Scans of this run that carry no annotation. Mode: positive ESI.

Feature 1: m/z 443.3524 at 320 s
63.897: 68
81.070: 65
95.086: 100
107.086: 65
109.102: 71
121.101: 50
123.117: 45
133.101: 47
135.117: 78
147.117: 64
161.133: 85
163.148: 71
175.149: 59
189.164: 53

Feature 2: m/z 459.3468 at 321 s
81.070: 25
95.086: 49
107.086: 31
109.101: 37
119.086: 24
121.101: 42
123.117: 22
133.101: 24
135.117: 48
147.117: 23
189.164: 27
191.179: 100
423.326: 68
459.347: 55

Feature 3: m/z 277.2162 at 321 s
55.055: 14
64.007: 12
67.055: 24
69.071: 15
79.055: 54
81.070: 33
93.070: 100
95.086: 28
107.086: 62
109.101: 15
121.101: 63
133.101: 12
135.117: 65
149.133: 30

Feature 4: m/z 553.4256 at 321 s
63.980: 46
67.055: 63
81.070: 78
95.086: 100
107.086: 50
109.101: 54
119.086: 63
131.086: 52
133.101: 53
145.101: 61
157.101: 48
171.117: 71
185.133: 51
199.148: 50

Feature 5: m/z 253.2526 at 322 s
55.055: 13
57.071: 79
67.055: 25
69.071: 16
71.086: 100
81.070: 56
83.086: 13
85.102: 25
95.086: 50
97.102: 12
109.101: 18
123.117: 16
141.127: 12
155.143: 7

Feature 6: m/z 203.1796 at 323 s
81.070: 24
84.960: 14
93.070: 19
95.086: 50
105.070: 26
107.086: 33
109.101: 41
119.086: 27
121.101: 23
133.101: 31
147.117: 43
161.132: 22
175.148: 11
203.179: 100

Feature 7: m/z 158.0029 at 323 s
55.935: 9
74.938: 16
76.934: 8
78.998: 17
92.948: 5
97.008: 31
102.092: 6
106.992: 94
115.964: 43
117.960: 25
125.003: 100
128.951: 11
133.975: 7
135.945: 5

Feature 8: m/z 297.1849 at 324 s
95.086: 68
111.081: 63
147.080: 60
173.096: 43
185.096: 88
197.096: 80
199.112: 43
211.112: 87
223.112: 98
237.127: 44
239.143: 100
253.158: 38
279.174: 84
297.185: 45

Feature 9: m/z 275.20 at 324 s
67.055: 25
81.070: 31
91.055: 48
93.070: 21
95.086: 24
105.070: 77
107.086: 19
119.086: 52
131.086: 28
133.101: 100
145.101: 28
147.117: 57
159.117: 20
275.200: 85

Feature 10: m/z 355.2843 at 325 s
55.055: 57
57.034: 27
67.055: 53
69.071: 99
79.055: 19
81.070: 97
83.086: 68
93.070: 32
95.086: 100
97.102: 39
107.086: 26
109.102: 41
121.101: 29
123.117: 19

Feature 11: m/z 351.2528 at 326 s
67.055: 47
71.086: 100
79.055: 41
81.070: 63
93.070: 68
95.086: 47
99.081: 54
105.070: 27
107.086: 43
121.101: 29
133.101: 27
135.117: 33
151.112: 30
179.143: 62

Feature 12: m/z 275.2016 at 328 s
67.055: 29
81.071: 38
91.055: 60
93.071: 35
95.086: 31
105.070: 89
107.086: 29
119.086: 79
133.102: 98
145.102: 32
147.117: 78
159.117: 30
219.175: 40
275.201: 100

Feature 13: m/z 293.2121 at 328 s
57.034: 22
67.055: 22
79.055: 17
81.071: 40
91.055: 18
93.071: 26
95.086: 23
105.070: 17
107.086: 23
109.065: 16
119.086: 24
121.102: 19
133.102: 20
219.175: 100

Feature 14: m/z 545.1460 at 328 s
414.074: 10
427.082: 28
428.088: 10
429.101: 24
441.100: 16
444.083: 14
445.092: 32
456.084: 21
459.108: 100
460.113: 23
470.100: 23
471.108: 41
487.103: 65
488.106: 11

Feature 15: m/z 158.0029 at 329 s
55.935: 9
74.938: 20
76.934: 10
78.998: 18
92.948: 6
97.008: 29
102.092: 6
106.992: 95
115.964: 52
117.960: 30
125.003: 100
128.951: 10
133.975: 9
135.945: 6

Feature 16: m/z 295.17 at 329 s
69.034: 71
97.065: 30
135.080: 76
147.080: 56
149.096: 40
159.081: 25
161.096: 24
173.096: 53
197.096: 16
199.112: 20
211.112: 14
235.112: 27
253.122: 37
295.169: 100

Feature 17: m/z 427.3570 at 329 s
81.070: 52
95.086: 100
107.086: 54
109.101: 67
119.086: 40
121.101: 69
123.117: 40
133.101: 39
135.117: 53
147.117: 36
149.132: 38
161.132: 38
175.148: 34
187.148: 37

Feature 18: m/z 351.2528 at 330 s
67.055: 52
69.070: 31
71.086: 100
79.055: 33
81.070: 52
91.055: 26
93.070: 58
95.086: 40
99.081: 54
105.070: 28
107.086: 31
109.101: 24
119.086: 27
151.112: 43

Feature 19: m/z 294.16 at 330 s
69.034: 88
97.065: 41
135.080: 100
147.080: 72
149.096: 46
159.080: 30
161.096: 28
173.096: 70
197.096: 20
199.112: 28
211.112: 17
235.112: 32
253.122: 45
277.158: 17

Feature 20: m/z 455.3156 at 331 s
81.070: 98
95.086: 100
107.086: 68
109.101: 65
121.101: 94
133.101: 75
135.117: 58
147.117: 53
163.148: 54
175.148: 59
187.148: 59
189.164: 64
191.179: 53
201.164: 66

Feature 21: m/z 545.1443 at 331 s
427.080: 32
428.083: 13
429.101: 26
441.097: 14
444.084: 13
445.093: 30
456.084: 23
459.108: 100
460.112: 23
470.098: 22
471.107: 43
487.102: 61
488.106: 13
545.147: 10

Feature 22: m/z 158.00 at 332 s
55.935: 8
74.938: 21
76.934: 11
78.998: 20
92.948: 6
97.008: 33
102.092: 7
106.992: 98
115.964: 56
117.960: 32
125.003: 100
128.951: 11
133.975: 8
135.970: 6

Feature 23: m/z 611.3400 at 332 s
246.091: 6
303.088: 8
309.099: 6
321.100: 6
450.243: 6
496.212: 12
511.230: 7
527.267: 79
528.270: 13
529.284: 8
545.277: 100
546.281: 15
547.293: 30
548.294: 6

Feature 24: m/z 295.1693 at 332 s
69.034: 70
97.065: 33
135.081: 84
147.081: 56
149.096: 37
159.081: 24
161.096: 20
173.097: 59
197.096: 15
199.112: 24
211.112: 16
235.112: 20
253.122: 35
295.170: 100

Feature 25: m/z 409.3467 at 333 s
95.086: 94
107.086: 81
109.102: 75
121.102: 84
135.117: 74
147.117: 62
161.133: 84
173.133: 61
175.148: 66
187.148: 93
189.164: 64
201.164: 65
391.336: 69
409.347: 100

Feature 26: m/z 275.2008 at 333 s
67.055: 48
79.055: 49
81.071: 33
91.055: 40
93.070: 39
105.070: 69
107.086: 62
109.102: 38
119.086: 62
133.101: 75
145.101: 30
147.117: 57
149.096: 100
275.201: 62

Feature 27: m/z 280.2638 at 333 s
55.055: 29
57.071: 22
67.055: 66
69.071: 56
81.071: 93
83.086: 50
95.086: 100
97.102: 30
107.086: 22
109.102: 57
119.086: 21
121.102: 24
123.117: 30
133.101: 26

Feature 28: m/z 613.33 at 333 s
497.217: 7
498.207: 9
513.240: 8
517.282: 22
527.261: 6
528.270: 37
529.264: 83
530.271: 14
531.274: 7
545.276: 8
546.280: 42
547.276: 100
548.285: 27
549.289: 30

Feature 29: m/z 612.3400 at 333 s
246.092: 9
303.090: 10
496.213: 16
497.215: 10
511.233: 10
517.283: 19
527.268: 79
528.272: 52
529.267: 47
545.279: 100
546.282: 72
547.282: 75
548.298: 22
549.291: 15

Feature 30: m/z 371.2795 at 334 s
57.034: 35
57.071: 68
67.055: 49
69.071: 68
71.086: 46
81.070: 93
83.086: 83
95.086: 100
97.102: 54
107.086: 35
109.102: 52
121.101: 62
135.117: 62
149.133: 37

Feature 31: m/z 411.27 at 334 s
81.070: 62
95.086: 100
107.086: 54
109.102: 51
121.102: 60
123.117: 36
133.101: 33
135.117: 85
137.133: 36
147.117: 37
149.133: 46
161.133: 42
163.148: 56
175.148: 31

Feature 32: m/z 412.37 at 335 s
81.070: 67
93.070: 30
95.086: 100
107.086: 55
109.101: 57
121.101: 55
123.117: 35
133.101: 32
135.117: 98
137.132: 36
147.117: 31
149.133: 44
161.132: 38
163.148: 52

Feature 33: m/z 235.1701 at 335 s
57.071: 35
81.071: 1
93.071: 1
119.086: 1
121.102: 1
123.045: 2
133.101: 1
147.117: 1
161.133: 2
179.107: 45
180.111: 3
189.164: 2
219.138: 1
235.170: 100

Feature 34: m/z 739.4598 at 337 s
201.037: 3
203.052: 100
275.162: 4
283.115: 21
307.224: 20
393.225: 5
405.297: 8
497.396: 16
499.412: 15
515.407: 12
665.423: 6
677.460: 22
678.461: 5
739.460: 7

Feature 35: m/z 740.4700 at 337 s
203.053: 100
204.057: 8
283.116: 20
307.225: 15
393.226: 6
405.299: 7
497.398: 12
498.402: 8
499.414: 12
500.417: 7
515.409: 8
516.412: 5
677.462: 13
678.465: 13

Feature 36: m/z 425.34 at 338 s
69.071: 18
81.071: 39
95.086: 51
107.086: 26
109.102: 100
119.086: 18
121.102: 38
123.117: 89
133.102: 16
135.117: 30
175.149: 17
189.164: 18
199.149: 18
213.164: 17

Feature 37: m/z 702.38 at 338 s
185.042: 2
259.078: 1
347.095: 6
348.099: 1
421.133: 1
539.320: 100
540.323: 51
541.326: 6
702.376: 58

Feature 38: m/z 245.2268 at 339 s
67.055: 38
81.071: 59
93.070: 47
95.086: 67
107.086: 47
109.102: 35
119.086: 44
121.102: 72
133.101: 84
147.117: 61
161.133: 100
163.148: 47
175.148: 56
245.227: 94

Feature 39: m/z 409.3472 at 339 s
81.071: 60
95.086: 100
107.086: 73
109.102: 67
121.101: 84
123.117: 42
133.101: 48
135.117: 52
147.117: 40
149.133: 46
173.133: 46
175.148: 47
177.164: 49
203.179: 57

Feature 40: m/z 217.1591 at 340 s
95.086: 19
107.086: 30
109.065: 69
119.086: 19
123.081: 21
133.101: 25
161.096: 37
171.117: 19
175.112: 49
188.120: 20
189.128: 22
189.164: 23
199.148: 16
217.159: 100

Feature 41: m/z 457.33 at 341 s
64.048: 24
81.070: 54
95.086: 100
107.086: 40
109.102: 70
121.101: 53
123.117: 37
133.101: 32
135.117: 36
137.133: 53
147.117: 26
173.133: 31
177.164: 44
187.148: 29

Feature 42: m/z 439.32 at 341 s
81.071: 40
95.086: 100
107.086: 62
109.102: 57
119.086: 30
121.102: 70
123.117: 24
133.101: 35
135.117: 36
137.133: 24
147.117: 32
177.164: 25
189.164: 50
203.180: 34

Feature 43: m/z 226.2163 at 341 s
57.071: 37
69.070: 100
81.070: 23
83.086: 57
95.086: 32
97.102: 51
100.076: 26
109.101: 25
111.117: 32
114.092: 26
121.101: 27
135.117: 31
191.179: 31
226.216: 27

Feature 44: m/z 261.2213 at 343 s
67.055: 47
79.055: 49
81.070: 71
93.070: 100
95.086: 63
107.086: 86
121.101: 81
131.085: 35
135.117: 61
145.101: 36
149.132: 56
163.148: 37
243.211: 70
261.221: 62

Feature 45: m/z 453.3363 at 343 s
67.055: 10
69.071: 12
81.070: 66
95.086: 93
107.086: 13
109.102: 51
121.102: 13
123.117: 42
133.101: 10
135.117: 10
137.133: 100
187.148: 16
201.164: 12
227.143: 12

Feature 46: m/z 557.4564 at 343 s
67.055: 63
69.071: 61
81.071: 100
83.086: 40
93.070: 41
95.086: 88
105.070: 47
109.102: 45
119.086: 75
131.086: 34
133.101: 37
145.101: 39
161.133: 33
557.457: 46

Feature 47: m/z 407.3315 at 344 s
81.071: 66
95.086: 100
107.086: 61
109.102: 67
119.086: 47
121.102: 56
123.117: 44
131.086: 50
133.101: 47
135.117: 50
145.101: 45
147.117: 40
187.148: 51
199.148: 42

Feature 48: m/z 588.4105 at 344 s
64.006: 3
64.010: 1
334.246: 1
447.331: 5
474.341: 2
503.324: 1
560.415: 15
561.419: 2
588.410: 100

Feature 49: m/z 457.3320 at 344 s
81.071: 51
95.086: 100
107.086: 49
109.102: 67
119.086: 33
121.102: 52
123.117: 35
133.102: 37
135.117: 34
137.133: 32
149.133: 28
159.117: 28
177.164: 33
187.149: 29

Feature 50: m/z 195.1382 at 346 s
67.055: 60
79.055: 33
81.034: 69
81.070: 100
83.050: 27
91.055: 29
93.070: 73
95.086: 48
107.086: 29
121.065: 26
133.101: 38
135.117: 55
159.117: 29
195.138: 30

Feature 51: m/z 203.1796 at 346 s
69.070: 12
81.070: 23
84.960: 15
93.070: 15
95.086: 61
105.070: 31
107.086: 33
109.101: 38
119.086: 28
121.101: 27
133.101: 34
147.117: 98
161.132: 21
203.180: 100

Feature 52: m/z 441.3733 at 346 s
69.071: 20
81.070: 68
93.070: 17
95.086: 100
107.086: 25
109.101: 51
121.101: 31
123.117: 38
133.101: 18
135.117: 26
137.133: 74
147.117: 20
149.132: 22
187.148: 28

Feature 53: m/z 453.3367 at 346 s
63.981: 19
67.055: 13
69.071: 18
81.070: 65
83.086: 13
95.086: 100
107.086: 20
109.101: 46
119.086: 16
121.101: 16
123.117: 46
135.117: 15
137.133: 77
175.148: 13

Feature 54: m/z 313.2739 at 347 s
55.055: 10
57.034: 32
57.071: 100
67.055: 17
69.071: 15
71.086: 71
81.070: 24
83.086: 23
85.102: 45
89.060: 7
95.086: 43
97.101: 9
109.101: 21
313.273: 9

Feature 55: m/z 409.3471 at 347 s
81.070: 28
95.086: 69
107.086: 53
109.102: 38
121.101: 53
133.101: 29
147.117: 28
149.133: 61
163.148: 40
175.148: 38
177.164: 75
189.164: 31
203.180: 100
205.159: 59

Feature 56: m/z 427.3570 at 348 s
81.070: 50
95.086: 100
107.086: 64
109.102: 63
121.101: 83
133.101: 53
135.117: 56
147.117: 51
149.133: 60
163.148: 60
175.148: 70
177.164: 54
189.164: 54
203.180: 88

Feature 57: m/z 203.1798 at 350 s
69.071: 15
81.070: 25
91.055: 12
95.086: 49
105.070: 57
107.086: 29
109.102: 39
119.086: 46
121.101: 25
133.101: 91
147.117: 97
161.133: 38
175.148: 15
203.180: 100

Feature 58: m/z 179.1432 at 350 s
67.055: 81
79.055: 59
81.070: 100
83.050: 36
83.086: 21
91.055: 44
93.070: 48
95.086: 85
97.065: 39
105.070: 27
119.086: 42
133.101: 29
161.133: 26
179.143: 79

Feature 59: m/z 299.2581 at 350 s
55.055: 57
57.071: 37
64.089: 67
67.055: 46
69.071: 100
81.071: 67
83.086: 90
95.086: 97
97.102: 89
107.086: 38
109.102: 58
121.102: 45
135.117: 38
147.117: 30

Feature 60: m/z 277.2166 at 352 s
67.055: 28
69.071: 18
71.086: 26
79.055: 53
81.070: 46
93.070: 100
95.086: 37
105.070: 19
107.086: 67
121.101: 49
135.117: 61
149.132: 24
235.169: 41
277.216: 24

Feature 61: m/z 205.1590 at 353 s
69.071: 26
95.086: 42
107.086: 78
119.086: 46
121.102: 81
131.086: 20
133.102: 37
135.117: 22
145.101: 70
163.112: 90
175.148: 100
177.164: 36
187.148: 59
205.159: 58

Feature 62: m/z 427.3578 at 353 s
81.071: 40
95.086: 100
107.086: 63
109.102: 69
119.086: 44
121.102: 56
133.102: 34
135.117: 46
147.117: 34
149.133: 34
161.133: 46
175.149: 47
189.164: 36
203.180: 43

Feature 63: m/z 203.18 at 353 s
69.071: 9
81.071: 18
93.071: 9
95.086: 46
105.070: 28
107.086: 28
109.102: 35
119.086: 32
121.102: 19
133.102: 63
147.117: 58
161.133: 25
175.149: 9
203.180: 100

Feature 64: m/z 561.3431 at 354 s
95.086: 9
123.042: 4
159.079: 4
161.058: 41
193.084: 33
229.120: 100
230.123: 8
243.136: 5
271.168: 5
297.183: 28
329.173: 5
379.225: 8
395.258: 9
397.236: 20

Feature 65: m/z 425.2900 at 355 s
67.055: 65
69.071: 30
81.070: 100
93.070: 30
95.086: 95
97.029: 61
107.086: 38
109.102: 55
119.086: 23
121.101: 33
123.117: 32
133.101: 25
135.117: 26
161.132: 22

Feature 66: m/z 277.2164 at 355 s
67.055: 32
69.071: 23
79.055: 55
81.070: 51
93.070: 100
95.086: 43
105.070: 24
107.086: 66
109.101: 21
119.086: 22
121.101: 52
135.117: 49
149.133: 26
277.216: 23

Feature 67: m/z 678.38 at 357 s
185.042: 2
259.080: 1
347.095: 6
348.098: 1
421.132: 1
515.319: 100
516.323: 60
517.325: 6
678.375: 78

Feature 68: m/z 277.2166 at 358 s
67.055: 85
69.071: 71
79.055: 64
81.034: 83
81.070: 93
93.070: 100
95.050: 64
95.086: 43
105.070: 40
107.086: 67
119.086: 38
151.112: 41
165.127: 42
277.217: 52

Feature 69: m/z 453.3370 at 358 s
95.086: 71
107.086: 68
109.102: 61
119.086: 48
121.102: 64
133.101: 63
147.117: 54
159.117: 47
161.133: 47
173.132: 45
175.148: 47
187.148: 75
189.164: 50
201.164: 100

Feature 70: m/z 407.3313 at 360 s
95.086: 77
107.086: 71
109.102: 68
119.086: 71
121.101: 78
133.101: 68
135.117: 63
147.117: 70
159.117: 58
161.133: 78
173.133: 64
187.148: 88
201.164: 76
407.330: 100

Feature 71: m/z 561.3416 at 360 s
161.057: 100
175.073: 6
189.089: 11
193.084: 26
203.105: 6
229.120: 32
243.135: 14
245.115: 5
259.130: 13
261.110: 13
261.146: 5
311.162: 6
329.171: 11
329.208: 5

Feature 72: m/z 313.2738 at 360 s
55.055: 10
57.034: 33
57.071: 100
67.055: 15
69.071: 23
71.086: 65
81.070: 20
83.086: 17
85.102: 44
95.086: 37
97.101: 9
109.102: 18
218.868: 10
313.273: 7

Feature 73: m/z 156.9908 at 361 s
63.932: 2
74.938: 29
78.998: 4
92.949: 10
97.008: 6
102.092: 1
106.992: 20
110.071: 1
115.964: 100
116.973: 2
125.003: 21
133.975: 16
142.078: 1
156.991: 1

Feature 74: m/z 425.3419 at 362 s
81.070: 46
95.086: 76
107.086: 43
109.101: 47
119.086: 33
121.101: 44
123.117: 32
133.101: 51
135.117: 44
147.117: 51
149.132: 29
159.117: 32
161.132: 100
189.164: 42

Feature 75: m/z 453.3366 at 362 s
64.014: 44
81.070: 45
95.086: 70
107.086: 54
109.102: 50
119.086: 48
121.101: 48
133.101: 55
147.117: 52
161.132: 64
175.148: 47
187.148: 76
189.164: 49
201.164: 100

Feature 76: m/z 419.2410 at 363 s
69.070: 2
93.070: 3
95.086: 4
121.101: 4
133.101: 2
137.060: 19
147.117: 2
159.116: 3
231.174: 3
235.977: 4
279.157: 3
317.172: 100
318.175: 11
335.183: 10

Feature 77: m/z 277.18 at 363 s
67.055: 33
69.071: 32
79.055: 44
81.070: 49
91.055: 19
93.070: 100
95.086: 30
105.070: 19
107.086: 50
121.101: 27
133.101: 20
135.117: 22
137.060: 52
147.117: 19

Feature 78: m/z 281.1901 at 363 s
69.071: 9
95.086: 13
147.081: 8
173.096: 13
185.096: 13
197.096: 100
198.100: 8
199.112: 10
211.112: 38
212.119: 8
225.127: 12
238.135: 20
239.143: 17
281.190: 40

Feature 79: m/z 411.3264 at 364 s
81.071: 45
95.086: 80
107.086: 46
109.102: 69
119.086: 51
121.102: 54
133.101: 62
135.117: 52
145.101: 46
147.117: 93
159.117: 67
161.133: 59
173.133: 55
187.148: 100

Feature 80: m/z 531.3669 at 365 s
229.120: 31
279.156: 12
329.210: 15
331.224: 56
347.220: 25
413.265: 9
441.297: 14
467.313: 100
468.319: 15
481.330: 44
482.332: 10
499.338: 35
513.352: 9
531.364: 22

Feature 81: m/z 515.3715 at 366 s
95.086: 12
125.057: 12
126.066: 7
179.104: 34
194.128: 28
263.162: 15
331.225: 11
345.238: 11
399.286: 58
415.282: 73
483.344: 100
484.347: 20
497.356: 16
515.372: 73

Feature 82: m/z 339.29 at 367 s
55.055: 51
57.034: 36
57.071: 35
67.055: 40
69.071: 100
81.070: 57
83.086: 79
93.070: 22
95.086: 66
97.102: 53
109.101: 31
121.101: 36
135.117: 25
191.001: 29

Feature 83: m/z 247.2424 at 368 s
67.055: 30
69.071: 12
79.055: 27
81.071: 37
83.086: 11
93.070: 42
95.086: 36
107.086: 40
109.102: 20
121.102: 100
135.117: 66
149.133: 24
163.148: 11
247.242: 23

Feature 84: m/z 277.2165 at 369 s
67.055: 33
69.071: 24
79.055: 46
81.071: 50
93.070: 100
95.086: 34
105.070: 20
107.086: 65
109.102: 25
121.102: 49
133.101: 21
135.117: 41
147.117: 20
149.133: 24

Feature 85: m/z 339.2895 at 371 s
55.055: 44
57.034: 33
57.071: 40
67.055: 46
69.071: 100
81.070: 79
83.086: 69
93.070: 29
95.086: 77
97.102: 53
109.101: 41
121.101: 44
135.117: 23
296.259: 28

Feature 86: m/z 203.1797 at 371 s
81.070: 20
84.960: 12
93.070: 15
95.086: 55
105.070: 23
107.086: 31
109.102: 41
119.086: 24
121.101: 16
133.101: 25
147.117: 48
161.133: 22
175.148: 12
203.180: 100

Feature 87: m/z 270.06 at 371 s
116.985: 89
131.000: 41
134.995: 8
143.000: 25
145.016: 8
155.000: 8
158.995: 88
161.011: 19
173.011: 38
174.990: 46
177.006: 14
189.005: 17
247.047: 100
265.058: 21

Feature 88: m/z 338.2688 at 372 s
67.055: 39
69.071: 43
81.071: 59
83.086: 23
93.070: 20
95.086: 57
97.102: 20
109.102: 28
121.101: 35
139.112: 30
278.248: 26
296.258: 100
310.274: 35
338.269: 26

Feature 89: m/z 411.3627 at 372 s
81.070: 20
95.086: 34
107.086: 21
109.102: 25
119.086: 20
121.101: 24
133.101: 31
135.117: 24
147.117: 25
161.133: 16
163.148: 13
175.148: 13
189.164: 100
203.180: 17

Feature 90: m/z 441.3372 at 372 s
81.070: 62
95.086: 100
107.086: 52
109.102: 54
119.086: 45
121.101: 50
133.101: 51
135.117: 51
137.133: 39
147.117: 41
149.133: 39
187.148: 56
189.164: 38
191.180: 45

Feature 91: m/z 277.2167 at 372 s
55.055: 20
67.055: 37
69.071: 21
79.055: 52
81.070: 50
93.070: 100
95.086: 43
107.086: 65
109.102: 22
121.101: 54
133.101: 20
135.117: 53
149.133: 25
277.217: 25

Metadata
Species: Euphorbiaceae
Instrument: Q-Exactive Plus
Preparation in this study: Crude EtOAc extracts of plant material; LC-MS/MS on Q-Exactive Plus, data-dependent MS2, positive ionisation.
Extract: ethyl acetate
Setting: New Caledonia
Material: plant crude extract
Method: Q-Exactive Plus, ddMS2, positive mode
Title: New Caledonian Euphorbiaceae part2
Repository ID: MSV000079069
